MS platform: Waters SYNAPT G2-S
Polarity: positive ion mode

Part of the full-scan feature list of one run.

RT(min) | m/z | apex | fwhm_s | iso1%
8.53 | 336.990 | 4.0e2 | 2 | -
8.54 | 759.197 | 6.1e2 | 1 | -
8.54 | 173.059 | 4.4e2 | 7 | -
8.54 | 113.004 | 5.8e2 | 3 | -
8.54 | 610.163 | 5.4e2 | 1 | 41
8.55 | 240.262 | 5.0e2 | 4 | -
8.56 | 873.228 | 6.0e2 | 3 | -
8.56 | 361.353 | 8.5e2 | 14 | -
8.56 | 907.220 | 7.0e2 | 2 | -
8.56 | 237.051 | 5.9e2 | 2 | -
8.56 | 445.076 | 3.7e2 | 9 | -
8.57 | 115.020 | 8.0e2 | 2 | -
8.57 | 486.484 | 5.4e2 | 4 | -
8.57 | 163.038 | 4.1e2 | 9 | -
8.57 | 107.015 | 3.7e2 | 3 | -
8.57 | 305.290 | 3.7e2 | 5 | -
8.57 | 81.070 | 4.1e2 | 2 | -
8.57 | 255.028 | 3.6e2 | 5 | -
8.58 | 262.054 | 4.5e2 | 2 | -
8.58 | 835.199 | 4.3e2 | 4 | -
8.59 | 427.057 | 4.3e2 | 3 | -
8.59 | 347.169 | 3.9e2 | 6 | -
8.59 | 981.232 | 6.5e2 | 3 | 40
8.59 | 687.169 | 5.1e2 | 3 | -
8.59 | 164.115 | 4.6e2 | 3 | -
8.59 | 288.208 | 4.5e2 | 5 | -
8.59 | 281.143 | 4.0e2 | 7 | -
8.60 | 833.195 | 6.5e2 | 2 | -
8.60 | 909.213 | 4.3e2 | 12 | -
8.60 | 194.972 | 3.6e2 | 3 | -
8.61 | 337.084 | 7.7e2 | 4 | -
8.61 | 136.009 | 4.6e2 | 2 | -
8.62 | 536.140 | 4.2e2 | 3 | -
8.63 | 980.237 | 5.1e2 | 6 | -
8.63 | 322.167 | 4.0e2 | 7 | -
8.63 | 190.198 | 4.0e2 | 4 | -
8.63 | 364.177 | 4.7e2 | 4 | -
8.63 | 874.232 | 3.7e2 | 3 | -
8.64 | 237.052 | 8.1e2 | 8 | -
8.64 | 411.094 | 6.7e2 | 8 | 43
8.64 | 471.078 | 4.2e2 | 4 | -
8.64 | 133.029 | 6.3e2 | 7 | -
8.64 | 908.227 | 6.0e2 | 2 | -
8.64 | 907.224 | 4.7e2 | 1 | -
8.64 | 238.016 | 3.8e2 | 3 | -
8.66 | 429.104 | 3.9e2 | 12 | -
8.67 | 458.456 | 5.4e2 | 3 | -
8.67 | 240.261 | 5.0e2 | 3 | -
8.67 | 161.048 | 4.4e2 | 5 | -
8.67 | 947.244 | 3.8e2 | 6 | -
8.67 | 427.058 | 4.8e2 | 3 | -
8.71 | 253.027 | 3.8e2 | 6 | -
8.72 | 354.156 | 5.3e2 | 12 | -
8.72 | 1055.250 | 4.0e2 | 1 | 47
8.72 | 908.217 | 5.4e2 | 1 | -
8.73 | 219.008 | 3.7e2 | 3 | -
8.73 | 102.091 | 3.8e2 | 1 | -
8.74 | 364.178 | 4.3e2 | 3 | -
8.75 | 611.159 | 4.9e2 | 5 | -
8.76 | 176.069 | 4.1e2 | 4 | -
8.77 | 217.045 | 4.1e2 | 2 | -
8.77 | 907.224 | 5.5e2 | 2 | -
8.77 | 873.227 | 4.2e2 | 5 | 68
8.78 | 263.098 | 8.0e2 | 3 | -
8.78 | 237.051 | 5.1e2 | 3 | -
8.79 | 336.991 | 5.2e2 | 2 | -
8.79 | 251.017 | 5.0e2 | 5 | -
8.79 | 427.068 | 4.4e2 | 4 | -
8.79 | 361.083 | 5.7e2 | 2 | -
8.79 | 158.993 | 3.8e2 | 7 | -
8.79 | 760.179 | 5.8e2 | 4 | -
8.80 | 906.214 | 7.6e2 | 6 | -
8.80 | 832.211 | 5.5e2 | 3 | -
8.81 | 313.029 | 5.2e2 | 3 | -
8.84 | 338.162 | 4.2e2 | 5 | -
8.84 | 427.071 | 5.0e2 | 2 | -
8.84 | 132.015 | 3.8e2 | 7 | -
8.85 | 136.009 | 4.3e2 | 5 | -
8.85 | 132.013 | 3.7e2 | 3 | -
8.86 | 237.050 | 6.9e2 | 1 | -
8.86 | 447.113 | 4.9e2 | 3 | -
8.86 | 279.130 | 3.6e2 | 1 | -
8.87 | 252.025 | 4.2e2 | 1 | -
8.88 | 761.191 | 4.5e2 | 2 | -
8.88 | 981.233 | 4.4e2 | 3 | -
8.88 | 269.110 | 4.4e2 | 4 | -
8.88 | 237.050 | 6.3e2 | 2 | -
8.88 | 219.081 | 3.7e2 | 5 | -
8.89 | 835.198 | 3.7e2 | 1 | -
8.89 | 284.321 | 5.7e2 | 2 | -
8.89 | 233.078 | 4.9e2 | 1 | -
8.89 | 949.242 | 3.8e2 | 4 | -
8.90 | 281.144 | 4.6e2 | 5 | -
8.90 | 610.164 | 4.5e2 | 3 | -
8.90 | 276.278 | 4.2e2 | 8 | -
8.90 | 514.518 | 4.2e2 | 4 | -
8.90 | 907.215 | 7.2e2 | 4 | -
8.90 | 334.326 | 5.0e2 | 6 | -
8.90 | 190.198 | 4.1e2 | 5 | -
8.93 | 834.212 | 4.5e2 | 4 | -
